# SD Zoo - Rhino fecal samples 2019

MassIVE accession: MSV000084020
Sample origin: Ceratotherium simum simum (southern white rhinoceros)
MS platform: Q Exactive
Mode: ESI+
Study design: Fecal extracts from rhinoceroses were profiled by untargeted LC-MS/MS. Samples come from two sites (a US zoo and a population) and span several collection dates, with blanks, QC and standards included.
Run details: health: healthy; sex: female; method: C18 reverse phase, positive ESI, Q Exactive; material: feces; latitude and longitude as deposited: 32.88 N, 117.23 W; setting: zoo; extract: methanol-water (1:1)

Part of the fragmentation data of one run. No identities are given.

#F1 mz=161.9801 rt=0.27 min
**medium (5 to 20%)** 138.964 157.976
**tall (over 20%)** 156.975

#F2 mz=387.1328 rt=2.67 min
**medium (5 to 20%)** 198.071 320.994
**tall (over 20%)** 213.044 231.054 249.064 387.132

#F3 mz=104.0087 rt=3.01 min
**short (up to 5%)** 58.066
**medium (5 to 20%)** 60.987 99.003
**tall (over 20%)** 78.997 97.008

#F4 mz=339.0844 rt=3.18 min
**medium (5 to 20%)** 338.197 339.219
**tall (over 20%)** 339.085 339.141 339.179

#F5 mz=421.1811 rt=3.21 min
**medium (5 to 20%)** 189.112 234.079 251.087 401.175
**tall (over 20%)** 233.076 383.166

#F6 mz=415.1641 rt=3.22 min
**short (up to 5%)** 246.074
**tall (over 20%)** 227.059 245.070 263.080 415.164

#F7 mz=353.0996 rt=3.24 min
**short (up to 5%)** 118.104
**medium (5 to 20%)** 84.081 289.190 307.201
**tall (over 20%)** 196.097 353.100

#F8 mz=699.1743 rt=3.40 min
**short (up to 5%)** 176.919 225.043 231.033 299.095 344.089 360.760
**medium (5 to 20%)** 249.043 370.068 388.078
**tall (over 20%)** 325.075 343.085 369.065 387.075

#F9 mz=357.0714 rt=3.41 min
**short (up to 5%)** 90.091
**medium (5 to 20%)** 51.011 66.918 247.921
**tall (over 20%)** 339.060 357.071

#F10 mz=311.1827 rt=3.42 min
**short (up to 5%)** 57.053
**medium (5 to 20%)** 72.999 81.070 114.023 123.043 155.858 180.864 231.137
**tall (over 20%)** 311.183

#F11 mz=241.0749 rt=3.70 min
**short (up to 5%)** 61.023 93.950 119.049 147.044 167.038 179.036 187.064 197.049 199.077 213.092 215.094 229.074
**medium (5 to 20%)** 56.965 203.059 211.064 223.062
**tall (over 20%)** 185.048 241.075

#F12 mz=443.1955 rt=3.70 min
**short (up to 5%)** 118.086 160.096 223.064
**medium (5 to 20%)** 260.088
**tall (over 20%)** 241.075 259.085 277.096 443.198

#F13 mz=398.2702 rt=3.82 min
**short (up to 5%)** 64.978 110.882 169.085
**medium (5 to 20%)** 108.081 123.042 158.096 296.886 355.298
**tall (over 20%)** 398.268

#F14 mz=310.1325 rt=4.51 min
**short (up to 5%)** 288.122 306.131
**medium (5 to 20%)** 213.080 231.091 239.095 251.095 257.107
**tall (over 20%)** 269.106 287.117 305.127

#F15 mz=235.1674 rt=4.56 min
**medium (5 to 20%)** 79.054 81.070 84.960 93.070 95.085 107.086 119.086 121.101 153.913 171.033 189.043 212.946
**tall (over 20%)** 235.168

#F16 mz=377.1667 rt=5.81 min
**short (up to 5%)** 57.030
**medium (5 to 20%)** 84.998 87.051 89.896 100.043 152.953 188.974 281.178 313.206 317.201 357.296 359.155
**tall (over 20%)** 56.965 170.964 295.195 299.190 377.167

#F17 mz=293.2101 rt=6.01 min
**medium (5 to 20%)** 67.054 69.070 88.879 110.142 149.132 151.112 195.804
**tall (over 20%)** 293.209

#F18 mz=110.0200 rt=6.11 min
**short (up to 5%)** 72.937 81.070
**medium (5 to 20%)** 67.055 77.999 88.004 96.009
**tall (over 20%)** 87.004

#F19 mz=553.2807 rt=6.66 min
**medium (5 to 20%)** 56.064 462.510 503.974 523.270
**tall (over 20%)** 553.284

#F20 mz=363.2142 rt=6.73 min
**medium (5 to 20%)** 69.077 116.901 133.961 158.965 286.123 286.161 300.884 353.719
**tall (over 20%)** 90.977 363.214

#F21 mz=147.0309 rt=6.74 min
**medium (5 to 20%)** 123.965 142.026
**tall (over 20%)** 124.015

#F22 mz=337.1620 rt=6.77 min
**medium (5 to 20%)** 59.896 71.093 77.040 78.100 92.981 105.033 134.042 183.902 188.040 209.079
**tall (over 20%)** 321.210

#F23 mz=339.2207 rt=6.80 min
**short (up to 5%)** 57.076
**medium (5 to 20%)** 121.062 209.078
**tall (over 20%)** 321.210 339.221

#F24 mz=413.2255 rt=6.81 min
**medium (5 to 20%)** 123.042 301.142 346.240
**tall (over 20%)** 345.237

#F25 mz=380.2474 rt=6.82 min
**medium (5 to 20%)** 54.988 64.903 71.075 90.905 124.099 136.873 337.857 375.242
**tall (over 20%)** 321.211 339.220 357.231

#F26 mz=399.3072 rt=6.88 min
**medium (5 to 20%)** 64.978 184.095 194.935 262.923 289.021 342.046
**tall (over 20%)** 399.309

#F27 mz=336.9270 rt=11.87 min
**short (up to 5%)** 186.853 191.847 219.041 256.241 279.122
**medium (5 to 20%)** 90.976 124.087 149.071 200.953 218.869
**tall (over 20%)** 64.978 213.114

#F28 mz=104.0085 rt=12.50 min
**medium (5 to 20%)** 60.987 84.960 99.003
**tall (over 20%)** 78.997 97.008
